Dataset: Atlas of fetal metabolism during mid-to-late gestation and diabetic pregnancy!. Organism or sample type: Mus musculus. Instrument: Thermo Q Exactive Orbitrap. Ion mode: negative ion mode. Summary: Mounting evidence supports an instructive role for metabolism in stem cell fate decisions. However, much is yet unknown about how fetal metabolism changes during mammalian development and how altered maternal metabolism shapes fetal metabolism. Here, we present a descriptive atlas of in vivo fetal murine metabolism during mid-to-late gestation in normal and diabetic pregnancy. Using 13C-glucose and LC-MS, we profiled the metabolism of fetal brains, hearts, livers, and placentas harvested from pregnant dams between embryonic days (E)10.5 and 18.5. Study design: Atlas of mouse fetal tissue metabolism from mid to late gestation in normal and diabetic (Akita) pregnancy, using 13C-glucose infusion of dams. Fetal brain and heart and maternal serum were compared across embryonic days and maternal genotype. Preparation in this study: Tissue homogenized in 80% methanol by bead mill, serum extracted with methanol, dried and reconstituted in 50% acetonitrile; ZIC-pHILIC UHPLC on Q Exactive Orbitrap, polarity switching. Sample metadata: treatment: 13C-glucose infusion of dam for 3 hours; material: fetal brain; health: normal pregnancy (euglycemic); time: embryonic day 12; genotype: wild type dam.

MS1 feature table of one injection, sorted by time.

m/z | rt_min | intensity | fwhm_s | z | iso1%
142.9969 | 7.32 | 9.9e4 | 66 | - | -
175.0546 | 7.32 | 9.2e4 | 22 | - | -
402.1628 | 7.32 | 9.1e4 | 15 | - | -
130.0999 | 7.32 | 9.0e4 | 22 | - | -
761.1876 | 7.32 | 8.0e4 | 18 | - | -
299.0307 | 7.32 | 7.2e4 | 25 | - | -
102.0181 | 7.32 | 7.0e4 | 28 | - | -
886.2009 | 7.32 | 7.0e4 | 15 | - | -
375.0365 | 7.32 | 6.8e4 | 25 | - | -
334.0435 | 7.32 | 6.6e4 | 24 | - | -
173.0439 | 7.32 | 6.1e4 | 49 | - | -
185.0266 | 7.32 | 4.3e4 | 392 | - | -
632.1144 | 7.32 | 4.2e4 | 19 | - | -
184.8932 | 7.32 | 3.6e4 | 278 | - | -
232.0813 | 7.32 | 3.6e4 | 31 | - | -
93.0162 | 7.32 | 3.2e4 | 43 | - | -
511.1587 | 7.37 | 2.2e5 | 22 | 1 | 17
190.0344 | 7.37 | 1.8e5 | 22 | - | -
255.0757 | 7.37 | 1.7e5 | 21 | - | -
261.1306 | 7.37 | 1.6e5 | 15 | - | -
636.1731 | 7.37 | 1.6e5 | 22 | - | -
793.1687 | 7.37 | 1.5e5 | 22 | 1 | 39
241.0106 | 7.37 | 1.3e5 | 28 | 1 | 26
152.0425 | 7.37 | 1.2e5 | 22 | - | -
131.0575 | 7.37 | 1.2e5 | 18 | - | -
277.0576 | 7.37 | 1.2e5 | 25 | - | -
253.0010 | 7.37 | 1.1e5 | 28 | - | -
238.0192 | 7.37 | 1.0e5 | 25 | - | -
103.9973 | 7.37 | 1.0e5 | 257 | - | -
365.0345 | 7.37 | 9.4e4 | 25 | - | -
145.0656 | 7.37 | 8.3e4 | 16 | - | -
236.0036 | 7.37 | 7.8e4 | 25 | - | -
112.9863 | 7.37 | 7.7e4 | 25 | - | -
202.0708 | 7.37 | 6.8e4 | 25 | - | -
124.0284 | 7.37 | 6.7e4 | 34 | - | -
413.1547 | 7.37 | 5.3e4 | 25 | - | -
341.1486 | 7.37 | 5.3e4 | 15 | - | -
276.1303 | 7.37 | 4.7e4 | 12 | - | -
366.0661 | 7.37 | 4.4e4 | 22 | - | -
349.0646 | 7.37 | 3.9e4 | 18 | - | -
321.0448 | 7.37 | 3.9e4 | 16 | - | -
253.0554 | 7.37 | 3.8e4 | 37 | - | -
131.0048 | 7.37 | 3.4e4 | 19 | - | -
421.0781 | 7.37 | 3.4e4 | 15 | - | -
401.0555 | 7.37 | 3.1e4 | 22 | - | -
387.0768 | 7.43 | 1.7e5 | 25 | - | -
337.0877 | 7.43 | 1.6e5 | 22 | - | -
175.0298 | 7.43 | 1.4e5 | 28 | - | -
73.5678 | 7.43 | 1.4e5 | 16 | - | -
228.0799 | 7.43 | 1.3e5 | 19 | - | -
125.0163 | 7.43 | 1.3e5 | 22 | - | -
350.0477 | 7.43 | 1.1e5 | 22 | - | -
667.1160 | 7.43 | 1.0e5 | 22 | - | -
319.0770 | 7.43 | 9.6e4 | 19 | - | -
378.0710 | 7.43 | 8.6e4 | 25 | - | -
88.0164 | 7.43 | 6.2e4 | 25 | - | -
175.0597 | 7.43 | 5.2e4 | 24 | - | -
110.0067 | 7.43 | 5.2e4 | 19 | - | -
808.1680 | 7.43 | 5.1e4 | 16 | - | -
131.0282 | 7.43 | 4.5e4 | 16 | - | -
246.9605 | 7.43 | 3.3e4 | 34 | - | -
309.1082 | 7.43 | 3.3e4 | 15 | - | -
73.6792 | 7.43 | 3.2e4 | 15 | - | -
298.1120 | 7.43 | 2.7e4 | 15 | - | -
175.0828 | 7.48 | 1.8e5 | 19 | - | -
182.9907 | 7.48 | 1.2e5 | 143 | - | -
121.0392 | 7.48 | 1.2e5 | 28 | - | -
145.0546 | 7.48 | 1.1e5 | 22 | - | -
167.0422 | 7.48 | 9.4e4 | 25 | - | -
174.9916 | 7.48 | 8.5e4 | 28 | - | -
349.0400 | 7.48 | 7.7e4 | 22 | - | -
323.0719 | 7.48 | 7.7e4 | 22 | - | -
305.0616 | 7.48 | 6.0e4 | 16 | - | -
341.0498 | 7.48 | 5.3e4 | 19 | - | -
175.0395 | 7.48 | 5.1e4 | 22 | - | -
255.0079 | 7.48 | 4.8e4 | 12 | - | -
125.0339 | 7.48 | 4.7e4 | 22 | - | -
175.0361 | 7.48 | 4.7e4 | 16 | - | -
145.0362 | 7.48 | 4.3e4 | 16 | - | -
527.0856 | 7.48 | 4.2e4 | 19 | - | -
256.0599 | 7.48 | 4.1e4 | 15 | - | -
771.1185 | 7.48 | 3.9e4 | 12 | - | -
145.0680 | 7.48 | 3.7e4 | 18 | - | -
122.0313 | 7.48 | 3.0e4 | 46 | - | -
385.0610 | 7.53 | 1.5e5 | 25 | - | -
174.9958 | 7.53 | 1.5e5 | 18 | - | -
383.0453 | 7.53 | 1.5e5 | 28 | - | -
188.1026 | 7.53 | 1.3e5 | 22 | - | -
145.0789 | 7.53 | 1.3e5 | 12 | - | -
279.0758 | 7.53 | 1.1e5 | 28 | - | -
365.1340 | 7.53 | 1.0e5 | 22 | - | -
292.0575 | 7.53 | 9.6e4 | 16 | - | -
321.1289 | 7.53 | 9.3e4 | 22 | - | -
145.0492 | 7.53 | 9.1e4 | 52 | - | -
399.0935 | 7.53 | 6.1e4 | 28 | - | -
356.9745 | 7.53 | 6.1e4 | 16 | - | -
191.0549 | 7.53 | 4.4e4 | 46 | - | -
182.9736 | 7.53 | 3.6e4 | 15 | - | -
94.9901 | 7.53 | 3.1e4 | 213 | - | -
219.0690 | 7.58 | 2.0e5 | 24 | - | -
221.0757 | 7.58 | 1.8e5 | 22 | - | -
220.0724 | 7.58 | 1.7e5 | 24 | - | -
471.1031 | 7.58 | 1.5e5 | 22 | - | -
377.0003 | 7.58 | 1.0e5 | 12 | - | -
196.0274 | 7.58 | 6.9e4 | 24 | - | -
394.0976 | 7.58 | 5.4e4 | 12 | - | -
301.9802 | 7.58 | 4.5e4 | 33 | - | -
295.0924 | 7.58 | 4.3e4 | 21 | - | -
337.0401 | 7.58 | 2.9e4 | 16 | - | -
171.1014 | 7.58 | 2.5e4 | 15 | - | -
322.0766 | 7.63 | 2.2e5 | 15 | - | -
130.0403 | 7.63 | 2.1e5 | 9 | - | -
271.0597 | 7.63 | 1.6e5 | 15 | - | -
293.0415 | 7.63 | 1.5e5 | 12 | - | -
217.0817 | 7.63 | 1.2e5 | 24 | - | -
340.0780 | 7.63 | 1.0e5 | 15 | - | -
323.0799 | 7.63 | 8.2e4 | 12 | - | -
339.0619 | 7.63 | 7.8e4 | 9 | - | -
390.0791 | 7.63 | 6.0e4 | 12 | - | -
166.0164 | 7.63 | 4.2e4 | 27 | - | -
195.0213 | 7.63 | 3.8e4 | 18 | - | -
291.0767 | 7.63 | 3.6e4 | 12 | - | -
223.0825 | 7.63 | 2.9e4 | 12 | - | -
94.9546 | 7.63 | 2.5e4 | 31 | - | -
137.0260 | 7.63 | 2.5e4 | 22 | - | -
147.0415 | 7.68 | 2.5e5 | 12 | - | -
264.1080 | 7.68 | 1.8e5 | 18 | - | -
119.0334 | 7.68 | 1.6e5 | 83 | - | -
148.0311 | 7.68 | 1.6e5 | 24 | - | -
292.0792 | 7.68 | 1.5e5 | 27 | - | -
152.5331 | 7.68 | 1.3e5 | 27 | - | -
147.0939 | 7.68 | 1.2e5 | 24 | - | -
148.0979 | 7.68 | 1.2e5 | 30 | - | -
313.1272 | 7.68 | 1.0e5 | 15 | - | -
151.0605 | 7.68 | 8.7e4 | 18 | - | -
328.1267 | 7.68 | 7.8e4 | 21 | - | -
193.0341 | 7.68 | 7.6e4 | 39 | - | -
324.0925 | 7.68 | 7.1e4 | 27 | - | -
316.0829 | 7.68 | 6.5e4 | 24 | - | -
209.0112 | 7.68 | 5.4e4 | 21 | - | -
192.0686 | 7.68 | 3.8e4 | 12 | - | -
307.1136 | 7.73 | 2.3e5 | 21 | 1 | 15
146.0198 | 7.73 | 1.9e5 | 21 | - | -
444.1704 | 7.73 | 1.7e5 | 18 | - | -
341.1074 | 7.73 | 1.4e5 | 21 | - | -
315.0796 | 7.73 | 1.4e5 | 21 | - | -
292.0665 | 7.73 | 1.3e5 | 30 | 1 | 20
96.9760 | 7.73 | 1.1e5 | 84 | - | -
317.0863 | 7.73 | 8.7e4 | 24 | - | -
155.0641 | 7.73 | 7.3e4 | 58 | - | -
144.0651 | 7.73 | 5.5e4 | 21 | - | -
289.0691 | 7.73 | 4.6e4 | 18 | - | -
148.0270 | 7.73 | 4.1e4 | 21 | - | -
263.0082 | 7.73 | 4.1e4 | 21 | - | -
522.1269 | 7.73 | 3.8e4 | 12 | - | -
276.1092 | 7.73 | 3.6e4 | 15 | - | -
386.1288 | 7.73 | 2.7e4 | 15 | - | -
295.1045 | 7.78 | 1.2e5 | 21 | - | -
96.9566 | 7.78 | 1.2e5 | 27 | - | -
294.1011 | 7.78 | 9.4e4 | 21 | - | -
489.1407 | 7.78 | 8.7e4 | 18 | - | -
544.1654 | 7.78 | 6.3e4 | 21 | - | -
727.2305 | 7.78 | 5.9e4 | 18 | - | -
301.1141 | 7.78 | 5.4e4 | 24 | - | -
357.1323 | 7.78 | 5.3e4 | 27 | - | -
329.0291 | 7.78 | 5.3e4 | 15 | - | -
170.0445 | 7.78 | 4.4e4 | 34 | - | -
359.1670 | 7.78 | 3.1e4 | 15 | - | -
88.9865 | 7.78 | 2.8e4 | 74 | - | -
293.0981 | 7.83 | 2.7e5 | 18 | - | -
152.0005 | 7.83 | 2.2e5 | 21 | - | -
148.0030 | 7.83 | 2.2e5 | 18 | - | -
146.0354 | 7.83 | 2.0e5 | 27 | - | -
146.0602 | 7.83 | 1.9e5 | 15 | - | -
146.0678 | 7.83 | 1.9e5 | 21 | - | -
476.1631 | 7.83 | 1.6e5 | 24 | - | -
200.0551 | 7.83 | 1.4e5 | 21 | - | -
361.1003 | 7.83 | 1.2e5 | 21 | 1 | 34
477.1661 | 7.83 | 1.1e5 | 18 | - | -
182.8974 | 7.83 | 1.1e5 | 111 | - | -
148.0589 | 7.83 | 8.8e4 | 27 | - | -
173.0552 | 7.83 | 8.7e4 | 21 | - | -
204.0500 | 7.83 | 8.5e4 | 21 | - | -
278.0509 | 7.83 | 8.2e4 | 61 | - | -
105.0645 | 7.83 | 6.9e4 | 24 | - | -
177.0302 | 7.83 | 5.0e4 | 15 | - | -
349.1190 | 7.83 | 4.9e4 | 33 | - | -
296.1079 | 7.83 | 4.8e4 | 15 | - | -
266.0400 | 7.83 | 4.8e4 | 30 | - | -
251.0510 | 7.83 | 4.4e4 | 30 | - | -
202.0618 | 7.83 | 3.9e4 | 21 | - | -
184.0001 | 7.83 | 3.7e4 | 18 | - | -
127.9959 | 7.83 | 3.1e4 | 30 | - | -
659.2285 | 7.88 | 2.3e5 | 21 | 1 | 59
512.1756 | 7.88 | 1.2e5 | 18 | 1 | 35
842.2938 | 7.88 | 1.1e5 | 18 | 1 | 79
478.1696 | 7.88 | 1.1e5 | 21 | - | -
287.1003 | 7.88 | 1.0e5 | 18 | - | -
351.0923 | 7.88 | 9.7e4 | 30 | 1 | 32
247.0924 | 7.88 | 9.5e4 | 24 | - | -
